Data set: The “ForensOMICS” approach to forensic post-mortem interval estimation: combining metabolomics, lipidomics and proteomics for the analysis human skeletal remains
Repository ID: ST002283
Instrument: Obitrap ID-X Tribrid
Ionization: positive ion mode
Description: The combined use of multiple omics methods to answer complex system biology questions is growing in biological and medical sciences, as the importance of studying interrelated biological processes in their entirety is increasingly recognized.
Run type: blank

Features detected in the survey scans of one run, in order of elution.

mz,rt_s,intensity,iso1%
441.330,554,1.9e5,-
860.325,554,1.8e5,-
636.446,555,5.2e5,-
656.582,555,4.6e5,51
1052.765,555,4.3e5,-
717.520,555,3.8e5,-
902.628,555,3.4e5,-
598.452,555,3.0e5,-
866.599,555,2.9e5,-
1009.743,555,2.8e5,-
1184.843,555,2.7e5,-
967.664,555,2.6e5,-
1228.870,555,2.6e5,-
909.622,555,2.3e5,99
628.551,555,2.1e5,-
690.527,555,1.8e5,-
950.725,555,1.7e5,-
616.960,555,3.9e5,-
673.494,555,3.7e5,-
607.764,555,3.6e5,-
576.535,555,3.0e5,56
805.573,555,2.6e5,-
683.500,555,1.9e5,-
661.488,555,1.7e5,-
923.637,555,3.6e5,-
504.702,555,2.9e5,-
485.356,555,2.4e5,-
568.442,555,1.7e5,-
622.440,556,4.5e5,-
539.719,556,2.6e5,-
480.426,556,2.5e5,-
504.368,556,2.5e5,-
705.514,556,2.1e5,-
524.452,556,3.5e5,-
1213.878,556,3.2e5,46
524.415,556,3.0e5,-
487.361,556,2.9e5,-
568.478,556,2.8e5,-
598.489,556,2.8e5,-
642.514,556,2.8e5,-
673.529,556,2.6e5,-
575.413,556,2.5e5,-
531.387,556,2.0e5,-
473.345,556,1.9e5,-
1082.803,556,1.8e5,-
619.439,556,1.8e5,-
1126.829,556,1.7e5,-
461.364,556,1.8e5,-
492.866,557,2.5e5,-
656.787,557,2.1e5,-
622.773,557,1.8e5,-
1142.383,558,2.9e5,113
877.267,558,2.7e5,-
876.266,558,2.6e5,-
695.481,558,2.3e5,-
575.413,558,2.3e5,-
990.179,558,1.7e5,-
728.496,558,1.7e5,-
555.466,558,1.7e5,-
627.102,558,2.4e5,-
534.721,558,2.0e5,-
578.414,559,4.7e5,-
878.265,559,1.9e5,-
665.420,559,1.7e5,-
666.467,561,2.4e5,-
921.691,561,3.1e5,-
531.387,561,2.0e5,-
671.463,561,1.8e5,-
673.999,561,1.8e5,-
429.319,561,1.7e5,-
539.050,562,5.3e5,-
815.077,562,3.7e5,-
524.709,562,3.6e5,-
448.338,562,3.4e5,-
627.771,562,1.9e5,-
504.368,562,1.7e5,-
865.596,563,4.0e5,-
666.131,563,3.0e5,-
924.641,563,2.4e5,-
727.526,563,2.1e5,-
568.442,563,1.7e5,-
771.553,563,1.7e5,-
1158.324,563,2.5e5,98
514.392,563,1.9e5,-
637.115,563,3.0e5,-
511.440,563,2.8e5,-
823.075,563,1.8e5,-
580.931,564,1.7e5,-
1134.292,565,3.7e5,-
510.034,565,2.1e5,-
441.330,565,1.9e5,-
565.567,565,1.8e5,-
695.481,565,1.7e5,-
463.344,568,2.3e5,-
695.481,568,1.8e5,-
686.541,568,2.0e5,-
555.466,568,1.8e5,-
967.663,568,1.8e5,-
673.998,568,1.7e5,-
881.116,568,1.7e5,-
